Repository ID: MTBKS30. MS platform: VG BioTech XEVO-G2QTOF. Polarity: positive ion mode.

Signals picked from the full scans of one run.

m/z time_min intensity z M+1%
110.008 0.75 1.1e3 - -
68.982 0.76 2.6e2 - -
143.128 1.39 4.2e1 - -
163.038 2.00 3.2e2 - -
145.028 2.70 1.5e2 - -
304.055 3.93 3.2e2 - -
85.027 3.94 4.5e1 - -
287.054 4.10 7.9e2 - -
288.065 4.10 6.6e1 - -
287.055 4.20 2.1e3 1 22
449.109 4.20 7.8e1 - -
1201.453 5.56 4.6e2 - -
1121.489 5.56 2.1e2 - -
503.262 5.57 4.2e2 - -
485.252 5.57 1.7e2 - -
504.272 5.57 1.0e2 - -
583.244 5.57 7.2e1 - -
1204.442 5.57 6.4e1 - -
169.085 5.57 5.2e2 - -
170.091 5.57 8.9e1 - -
583.219 5.58 2.7e2 1 14
583.199 5.60 7.0e1 - -
1170.491 5.82 3.2e2 1 60
569.226 5.82 9.4e1 - -
469.257 5.83 7.3e2 - -
568.242 5.83 2.1e2 1 29
1053.470 5.83 1.8e2 - -
1170.468 5.84 7.4e2 - -
415.219 5.84 1.2e2 - -
1072.496 5.84 1.0e2 - -
550.220 5.84 9.6e1 - -
1172.460 5.84 8.4e1 - -
169.085 5.86 1.4e3 1 9
1170.452 5.86 7.3e2 - -
283.169 5.86 2.2e2 - -
381.134 5.86 1.6e2 - -
549.212 5.86 1.3e2 - -
434.231 5.86 1.3e2 - -
1071.469 5.86 8.8e1 - -
451.257 5.86 8.5e1 - -
1035.477 5.86 6.9e1 1 93
1091.544 5.86 4.3e1 - -
489.276 5.86 4.1e1 - -
567.227 5.87 1.3e3 - -
487.266 5.87 4.0e2 - -
1089.500 5.87 3.3e2 - -
451.238 5.87 2.8e2 - -
433.233 5.87 2.4e2 - -
170.087 5.87 1.6e2 - -
470.259 5.87 1.5e2 1 40
735.291 5.87 1.3e2 - -
1071.512 5.87 6.4e1 - -
1090.561 5.87 4.4e1 - -
1055.506 5.87 3.4e1 - -
568.224 5.88 3.5e2 - -
1054.475 5.88 8.1e1 - -
1151.462 5.88 5.7e1 - -
1169.489 5.94 1.4e2 - -
149.934 10.95 7.5e1 - -
108.901 10.98 4.3e1 - -
147.929 11.03 1.5e2 - -
97.969 13.03 1.2e2 - -
